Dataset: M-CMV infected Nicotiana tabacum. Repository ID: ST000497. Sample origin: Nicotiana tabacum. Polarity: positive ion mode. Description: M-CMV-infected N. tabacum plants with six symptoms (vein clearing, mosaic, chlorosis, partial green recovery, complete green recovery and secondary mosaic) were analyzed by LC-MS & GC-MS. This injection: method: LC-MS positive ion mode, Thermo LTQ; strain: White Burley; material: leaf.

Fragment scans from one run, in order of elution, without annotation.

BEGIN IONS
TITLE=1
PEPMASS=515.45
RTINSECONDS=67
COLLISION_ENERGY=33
284.12 16
341.22 75
342.36 12
432.26 57
433.35 12
458.31 100
459.24 23
469.45 14
472.38 32
497.44 23
END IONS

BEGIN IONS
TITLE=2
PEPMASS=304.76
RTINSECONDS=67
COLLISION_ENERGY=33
106.91 2
135.90 8
153.14 100
END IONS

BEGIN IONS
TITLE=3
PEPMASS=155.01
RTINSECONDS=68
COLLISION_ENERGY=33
101.91 1
107.04 10
107.98 29
108.99 23
136.18 11
136.94 100
137.83 82
END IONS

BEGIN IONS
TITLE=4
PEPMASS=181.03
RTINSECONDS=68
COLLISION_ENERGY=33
132.93 65
133.97 100
135.01 20
144.77 4
148.99 2
160.53 1
161.33 3
162.22 13
163.02 34
164.04 4
END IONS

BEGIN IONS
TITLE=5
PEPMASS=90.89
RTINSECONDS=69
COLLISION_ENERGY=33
61.84 4
72.73 7
90.91 100
END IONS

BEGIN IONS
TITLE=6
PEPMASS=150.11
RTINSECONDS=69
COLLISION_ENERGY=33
103.82 28
105.94 5
120.98 1
123.06 9
129.90 4
131.13 3
132.03 51
132.91 100
134.05 2
150.06 5
END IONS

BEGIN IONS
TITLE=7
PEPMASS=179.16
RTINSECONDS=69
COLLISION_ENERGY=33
121.98 8
129.98 5
136.02 2
148.05 100
148.98 8
149.94 3
162.12 7
END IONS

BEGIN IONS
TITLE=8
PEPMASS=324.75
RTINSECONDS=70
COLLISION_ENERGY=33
163.03 100
277.93 15
280.27 7
289.09 17
291.76 7
293.25 11
295.47 8
305.93 79
306.76 33
307.39 45
END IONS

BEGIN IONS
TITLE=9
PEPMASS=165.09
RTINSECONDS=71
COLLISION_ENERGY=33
83.88 6
84.78 6
106.03 21
106.95 42
120.03 3
121.01 9
131.11 12
132.07 16
133.02 100
134.13 4
END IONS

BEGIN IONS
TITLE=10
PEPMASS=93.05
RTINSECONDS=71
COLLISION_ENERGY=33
73.79 2
74.96 7
80.83 3
92.78 100
END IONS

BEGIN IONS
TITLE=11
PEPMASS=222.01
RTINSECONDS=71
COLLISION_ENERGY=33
113.01 10
169.06 10
185.72 3
186.87 100
203.02 1
203.99 7
204.69 20
END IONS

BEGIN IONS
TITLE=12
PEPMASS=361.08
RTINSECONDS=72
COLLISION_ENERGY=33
162.54 6
163.17 100
219.14 4
315.85 6
324.00 30
324.77 57
325.38 5
342.45 23
343.47 9
344.09 5
END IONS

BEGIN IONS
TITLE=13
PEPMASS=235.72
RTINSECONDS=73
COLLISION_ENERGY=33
159.04 38
179.07 83
188.93 79
189.94 65
190.88 28
207.09 45
207.96 24
217.13 100
218.03 92
219.11 36
END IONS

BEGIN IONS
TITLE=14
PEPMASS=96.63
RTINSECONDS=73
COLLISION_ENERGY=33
95.82 25
96.91 100
END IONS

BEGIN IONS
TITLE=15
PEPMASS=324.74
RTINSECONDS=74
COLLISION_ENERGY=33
163.14 68
264.49 19
278.04 18
279.99 19
291.84 24
296.00 21
296.92 18
306.15 69
307.20 100
308.20 20
END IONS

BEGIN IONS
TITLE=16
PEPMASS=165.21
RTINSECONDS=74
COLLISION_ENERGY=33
83.94 5
84.90 5
105.94 21
106.97 42
119.99 2
121.03 9
130.93 10
131.99 18
133.01 100
134.03 4
END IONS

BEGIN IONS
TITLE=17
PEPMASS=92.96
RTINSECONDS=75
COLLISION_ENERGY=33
91.95 71
92.85 100
END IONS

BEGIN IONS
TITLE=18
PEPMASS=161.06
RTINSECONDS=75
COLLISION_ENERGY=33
103.99 1
118.94 1
142.00 1
159.10 1
161.07 100
END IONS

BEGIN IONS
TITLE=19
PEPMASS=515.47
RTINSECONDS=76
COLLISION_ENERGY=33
341.26 4
432.38 8
458.37 11
459.34 3
469.43 100
470.46 25
472.31 4
484.30 3
497.41 9
498.43 2
END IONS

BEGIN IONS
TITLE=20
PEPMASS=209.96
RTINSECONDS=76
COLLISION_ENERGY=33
174.90 6
178.00 5
192.98 100
END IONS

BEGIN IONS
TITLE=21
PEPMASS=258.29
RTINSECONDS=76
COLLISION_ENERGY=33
111.03 2
129.07 3
138.95 2
171.02 3
235.21 100
236.22 2
240.39 5
249.29 58
250.28 2
END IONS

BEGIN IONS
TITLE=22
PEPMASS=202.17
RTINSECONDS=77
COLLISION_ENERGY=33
61.86 7
83.96 1
101.96 100
102.96 1
123.12 2
146.10 10
183.96 1
END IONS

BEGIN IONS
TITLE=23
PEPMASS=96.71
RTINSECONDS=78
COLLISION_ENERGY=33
68.92 1
78.97 1
96.89 100
END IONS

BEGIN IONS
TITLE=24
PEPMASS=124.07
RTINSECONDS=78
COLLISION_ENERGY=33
67.91 1
106.97 100
123.88 15
END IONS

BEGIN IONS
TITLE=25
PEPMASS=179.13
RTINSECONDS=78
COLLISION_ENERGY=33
120.00 4
129.93 7
131.19 2
131.96 100
132.98 9
134.11 2
146.03 1
147.93 59
161.02 6
161.98 6
END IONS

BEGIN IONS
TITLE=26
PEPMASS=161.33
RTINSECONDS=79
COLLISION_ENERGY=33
101.99 6
105.96 3
106.87 21
107.96 2
115.98 2
119.98 32
131.98 4
143.96 100
145.07 10
160.93 20
END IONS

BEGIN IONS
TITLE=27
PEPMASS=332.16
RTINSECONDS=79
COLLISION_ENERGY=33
107.91 2
135.87 2
152.07 6
170.03 8
314.10 100
315.20 10
END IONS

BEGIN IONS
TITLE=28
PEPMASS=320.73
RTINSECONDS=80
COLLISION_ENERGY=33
161.12 44
187.07 39
261.13 15
274.19 32
285.39 15
288.98 15
290.08 19
302.14 39
303.31 100
311.87 38
END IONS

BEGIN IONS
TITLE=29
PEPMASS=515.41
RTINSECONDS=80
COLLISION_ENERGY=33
284.22 11
295.29 10
341.23 41
342.38 8
432.39 51
433.34 11
458.38 100
459.38 23
472.28 30
497.38 16
END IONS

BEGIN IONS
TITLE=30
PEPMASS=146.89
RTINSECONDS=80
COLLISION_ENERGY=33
73.98 9
100.97 13
105.96 13
114.95 10
118.05 9
119.02 26
127.92 57
128.94 100
130.08 70
146.94 76
END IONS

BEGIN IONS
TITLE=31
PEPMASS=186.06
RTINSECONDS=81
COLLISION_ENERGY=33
139.24 1
140.01 24
168.27 8
169.06 100
END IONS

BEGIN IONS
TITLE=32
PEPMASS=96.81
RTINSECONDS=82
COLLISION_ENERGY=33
95.87 40
96.95 100
END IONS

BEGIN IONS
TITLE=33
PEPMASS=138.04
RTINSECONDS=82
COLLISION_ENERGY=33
120.89 100
END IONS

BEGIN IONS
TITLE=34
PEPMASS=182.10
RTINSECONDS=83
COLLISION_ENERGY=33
133.03 1
134.03 3
135.04 1
135.96 23
165.05 100
END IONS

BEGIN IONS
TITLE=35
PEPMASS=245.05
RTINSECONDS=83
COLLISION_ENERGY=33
112.91 100
END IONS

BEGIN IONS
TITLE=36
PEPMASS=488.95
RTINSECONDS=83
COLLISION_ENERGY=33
244.99 100
470.26 1
END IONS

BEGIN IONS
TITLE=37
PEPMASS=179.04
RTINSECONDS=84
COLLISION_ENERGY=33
119.97 4
129.92 7
131.96 100
133.01 13
145.91 4
148.01 12
149.75 8
160.00 4
161.00 12
162.06 7
END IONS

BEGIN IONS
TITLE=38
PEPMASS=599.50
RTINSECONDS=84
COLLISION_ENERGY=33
187.96 13
219.10 100
220.11 12
363.32 8
437.54 7
516.39 60
517.53 14
542.40 68
543.44 19
556.52 14
END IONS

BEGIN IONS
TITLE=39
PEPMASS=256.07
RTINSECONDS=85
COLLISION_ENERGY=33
238.97 100
END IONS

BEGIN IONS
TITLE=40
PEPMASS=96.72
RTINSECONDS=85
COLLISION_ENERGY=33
95.91 36
96.87 100
END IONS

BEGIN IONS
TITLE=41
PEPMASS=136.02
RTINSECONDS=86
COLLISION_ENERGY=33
88.98 16
89.98 2
90.87 1
106.99 6
107.91 1
116.94 1
118.95 69
135.86 100
END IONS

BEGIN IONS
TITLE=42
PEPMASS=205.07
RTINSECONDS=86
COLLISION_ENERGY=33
149.12 2
169.23 5
170.01 11
174.17 1
186.23 20
187.09 38
187.97 100
END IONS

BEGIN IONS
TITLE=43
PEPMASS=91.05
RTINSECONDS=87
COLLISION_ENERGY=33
72.05 2
90.91 100
END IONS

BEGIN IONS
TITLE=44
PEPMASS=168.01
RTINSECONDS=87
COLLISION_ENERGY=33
120.93 1
126.04 52
126.94 1
134.80 1
148.99 1
149.99 3
150.96 100
152.01 2
168.15 3
END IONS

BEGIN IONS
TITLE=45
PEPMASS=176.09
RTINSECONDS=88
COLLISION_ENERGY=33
129.92 100
134.08 2
146.07 1
158.05 3
158.90 3
END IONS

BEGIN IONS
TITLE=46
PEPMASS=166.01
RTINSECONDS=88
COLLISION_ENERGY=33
102.82 1
106.99 1
107.94 1
122.93 1
132.87 6
133.91 4
148.89 100
END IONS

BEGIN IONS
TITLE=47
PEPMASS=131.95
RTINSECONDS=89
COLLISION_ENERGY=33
85.89 100
89.86 1
113.92 1
131.90 4
END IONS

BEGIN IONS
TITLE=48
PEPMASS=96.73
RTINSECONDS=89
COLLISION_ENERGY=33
55.05 1
69.00 1
96.85 100
END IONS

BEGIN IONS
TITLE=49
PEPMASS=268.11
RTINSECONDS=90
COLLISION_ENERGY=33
89.01 6
135.95 100
137.02 2
232.99 2
250.80 7
END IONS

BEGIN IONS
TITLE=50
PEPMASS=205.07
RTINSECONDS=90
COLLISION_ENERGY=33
132.07 1
149.04 4
169.00 9
169.93 31
174.11 2
186.16 45
187.17 100
188.07 9
END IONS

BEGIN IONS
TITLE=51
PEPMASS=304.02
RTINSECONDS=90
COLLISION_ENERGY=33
110.98 2
163.14 1
199.15 21
285.35 3
286.88 100
END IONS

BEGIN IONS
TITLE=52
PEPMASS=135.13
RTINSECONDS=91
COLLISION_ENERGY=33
88.96 100
135.09 5
END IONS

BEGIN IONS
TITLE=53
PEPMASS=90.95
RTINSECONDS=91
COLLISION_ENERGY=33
89.97 100
90.99 7
END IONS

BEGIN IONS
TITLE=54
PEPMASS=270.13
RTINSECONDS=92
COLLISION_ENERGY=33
88.91 2
135.03 100
END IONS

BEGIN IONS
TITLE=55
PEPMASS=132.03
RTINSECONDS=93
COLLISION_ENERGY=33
86.01 100
131.96 5
END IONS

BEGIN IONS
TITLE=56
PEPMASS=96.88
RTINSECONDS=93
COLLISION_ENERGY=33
95.92 55
97.00 100
END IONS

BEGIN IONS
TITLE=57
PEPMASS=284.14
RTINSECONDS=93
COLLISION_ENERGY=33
135.06 1
151.98 100
END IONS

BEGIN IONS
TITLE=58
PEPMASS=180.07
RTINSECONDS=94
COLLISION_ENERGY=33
131.91 2
132.92 8
134.03 7
135.06 1
144.95 1
148.07 3
161.09 3
162.85 100
END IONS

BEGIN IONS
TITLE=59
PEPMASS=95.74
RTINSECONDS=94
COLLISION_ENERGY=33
94.93 100
95.90 73
END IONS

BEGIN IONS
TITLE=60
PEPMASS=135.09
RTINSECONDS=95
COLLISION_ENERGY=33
89.09 100
134.94 5
END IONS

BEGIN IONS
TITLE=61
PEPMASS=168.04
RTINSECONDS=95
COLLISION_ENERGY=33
151.04 100
END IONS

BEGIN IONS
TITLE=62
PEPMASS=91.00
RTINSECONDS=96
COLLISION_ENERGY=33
62.02 2
90.87 100
END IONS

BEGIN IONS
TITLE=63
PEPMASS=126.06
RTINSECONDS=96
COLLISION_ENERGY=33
106.95 3
108.91 100
125.90 15
END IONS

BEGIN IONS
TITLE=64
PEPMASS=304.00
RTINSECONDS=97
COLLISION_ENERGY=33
111.00 3
199.06 19
285.22 14
286.84 100
END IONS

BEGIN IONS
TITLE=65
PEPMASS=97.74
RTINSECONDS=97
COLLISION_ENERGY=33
54.94 2
68.99 4
70.00 2
97.88 100
END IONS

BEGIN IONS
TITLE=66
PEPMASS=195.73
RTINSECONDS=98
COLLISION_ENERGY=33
133.00 2
135.22 2
148.98 2
163.06 28
163.89 100
166.99 2
177.14 9
177.94 10
178.95 8
181.65 6
END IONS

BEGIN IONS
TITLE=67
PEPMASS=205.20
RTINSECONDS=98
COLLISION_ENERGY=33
149.00 4
157.97 19
159.10 3
160.09 5
169.06 10
170.02 26
173.98 3
186.04 33
187.04 100
188.04 7
END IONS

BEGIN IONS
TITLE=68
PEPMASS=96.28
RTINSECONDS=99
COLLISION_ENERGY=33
95.05 100
96.01 95
END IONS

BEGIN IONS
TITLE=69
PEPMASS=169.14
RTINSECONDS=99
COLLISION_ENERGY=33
101.98 1
122.98 26
141.10 3
150.00 1
151.16 6
151.92 100
END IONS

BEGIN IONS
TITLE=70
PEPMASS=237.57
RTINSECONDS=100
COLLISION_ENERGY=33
71.89 28
129.05 4
129.93 4
147.15 15
185.11 45
186.15 5
213.09 100
214.23 8
219.44 5
226.14 4
END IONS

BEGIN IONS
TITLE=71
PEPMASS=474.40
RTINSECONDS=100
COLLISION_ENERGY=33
147.00 11
213.10 8
226.12 26
244.15 21
245.10 10
262.19 100
263.31 11
328.27 11
375.32 14
456.29 8
END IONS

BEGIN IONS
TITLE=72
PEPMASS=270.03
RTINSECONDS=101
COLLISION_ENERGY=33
252.99 100
END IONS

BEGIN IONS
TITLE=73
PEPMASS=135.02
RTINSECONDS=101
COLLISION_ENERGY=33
88.99 100
106.91 1
117.00 1
134.94 13
END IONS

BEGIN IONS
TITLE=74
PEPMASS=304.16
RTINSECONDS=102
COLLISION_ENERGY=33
111.03 2
199.08 17
285.26 4
286.79 100
END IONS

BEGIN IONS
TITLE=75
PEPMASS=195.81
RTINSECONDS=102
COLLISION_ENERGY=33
148.99 1
161.10 2
163.11 22
163.94 100
177.08 6
178.08 7
179.06 4
181.30 3
182.08 3
END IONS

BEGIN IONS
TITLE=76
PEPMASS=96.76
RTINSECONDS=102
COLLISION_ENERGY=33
54.97 1
68.95 1
96.89 100
END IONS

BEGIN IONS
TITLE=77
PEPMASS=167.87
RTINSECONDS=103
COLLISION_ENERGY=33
121.05 4
122.00 2
134.80 9
138.95 2
139.96 2
149.09 4
150.24 11
151.08 100
END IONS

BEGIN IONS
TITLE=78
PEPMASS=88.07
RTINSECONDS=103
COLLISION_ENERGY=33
70.93 1
87.95 100
END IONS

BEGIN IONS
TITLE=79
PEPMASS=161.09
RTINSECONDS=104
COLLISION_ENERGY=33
87.96 100
106.01 8
107.01 20
128.92 8
130.01 7
132.01 9
142.22 12
143.08 22
144.01 72
161.09 15
END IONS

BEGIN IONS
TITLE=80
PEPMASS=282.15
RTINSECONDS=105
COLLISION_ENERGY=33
84.95 8
136.13 1
144.88 3
162.96 10
179.96 2
211.10 5
229.02 100
246.85 45
264.07 2
264.99 2
END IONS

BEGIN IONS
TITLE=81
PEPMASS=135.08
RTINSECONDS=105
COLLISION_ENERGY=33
89.08 100
106.97 2
116.98 1
135.17 20
END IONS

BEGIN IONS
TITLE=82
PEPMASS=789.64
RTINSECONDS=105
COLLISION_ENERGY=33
285.39 14
627.66 22
628.67 13
706.49 100
707.58 29
732.49 91
733.56 34
746.67 26
747.72 9
771.69 7
END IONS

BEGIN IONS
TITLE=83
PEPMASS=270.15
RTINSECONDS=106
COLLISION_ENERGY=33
253.04 100
END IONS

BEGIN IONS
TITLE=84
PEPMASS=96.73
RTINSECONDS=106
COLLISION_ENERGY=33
95.95 45
96.88 100
END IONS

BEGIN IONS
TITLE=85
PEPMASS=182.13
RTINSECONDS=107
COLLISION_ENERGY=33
83.96 100
133.07 32
134.05 73
135.07 30
136.16 7
148.94 5
151.06 3
163.11 6
164.10 7
165.03 5
END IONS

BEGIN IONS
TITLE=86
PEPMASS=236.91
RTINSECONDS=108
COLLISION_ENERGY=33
105.88 35
158.86 14
163.00 10
190.02 9
191.01 4
200.16 5
204.01 4
218.02 32
219.09 25
220.10 100
END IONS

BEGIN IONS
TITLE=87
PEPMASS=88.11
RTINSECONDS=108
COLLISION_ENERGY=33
86.89 6
87.94 100
END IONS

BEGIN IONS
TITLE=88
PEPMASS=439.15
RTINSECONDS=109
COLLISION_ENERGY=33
174.00 11
219.95 100
END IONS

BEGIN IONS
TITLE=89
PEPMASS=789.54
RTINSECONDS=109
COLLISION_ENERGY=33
627.60 22
628.74 7
706.58 100
707.69 34
732.58 92
733.52 41
746.55 15
747.60 7
758.49 8
771.79 4
END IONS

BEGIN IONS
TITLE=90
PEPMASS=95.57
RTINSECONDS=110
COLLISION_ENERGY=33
66.96 1
95.96 100
END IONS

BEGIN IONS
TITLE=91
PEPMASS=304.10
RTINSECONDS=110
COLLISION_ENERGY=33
111.05 2
140.98 2
185.15 2
199.06 20
258.01 1
272.04 1
285.24 2
286.77 100
END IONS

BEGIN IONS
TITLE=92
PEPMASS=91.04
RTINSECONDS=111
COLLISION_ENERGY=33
61.91 3
90.93 100
END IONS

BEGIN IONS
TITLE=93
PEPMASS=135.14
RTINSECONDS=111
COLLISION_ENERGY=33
88.07 2
88.94 100
106.97 2
117.01 1
135.04 18
END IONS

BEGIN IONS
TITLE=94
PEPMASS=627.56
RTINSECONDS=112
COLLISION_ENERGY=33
188.09 10
193.02 10
211.11 13
219.19 100
465.44 14
544.39 77
545.54 28
570.45 81
571.47 21
584.52 16
END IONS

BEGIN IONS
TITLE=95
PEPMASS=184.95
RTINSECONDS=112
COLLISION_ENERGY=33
110.10 4
134.04 100
138.04 1
139.05 1
153.03 1
157.02 1
166.08 3
167.11 11
168.12 4
END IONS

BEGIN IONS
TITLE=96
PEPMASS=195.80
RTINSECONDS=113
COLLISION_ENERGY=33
89.02 2
132.79 3
135.04 1
163.11 30
163.82 100
177.07 8
178.07 6
179.13 7
181.27 2
181.87 4
END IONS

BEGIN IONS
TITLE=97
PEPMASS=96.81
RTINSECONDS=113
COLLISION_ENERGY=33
68.92 1
96.93 100
END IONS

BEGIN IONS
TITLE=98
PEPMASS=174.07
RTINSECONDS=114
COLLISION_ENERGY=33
126.13 12
127.09 62
128.06 100
155.05 1
156.01 4
157.13 4
END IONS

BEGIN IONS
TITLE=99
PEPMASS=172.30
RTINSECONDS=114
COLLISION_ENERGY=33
124.06 6
125.13 38
126.12 96
127.04 100
152.99 1
154.15 3
155.02 5
156.07 5
END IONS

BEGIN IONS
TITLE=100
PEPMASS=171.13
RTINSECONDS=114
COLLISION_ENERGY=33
123.06 1
124.04 19
124.93 84
125.91 100
152.85 3
154.06 5
155.05 4
END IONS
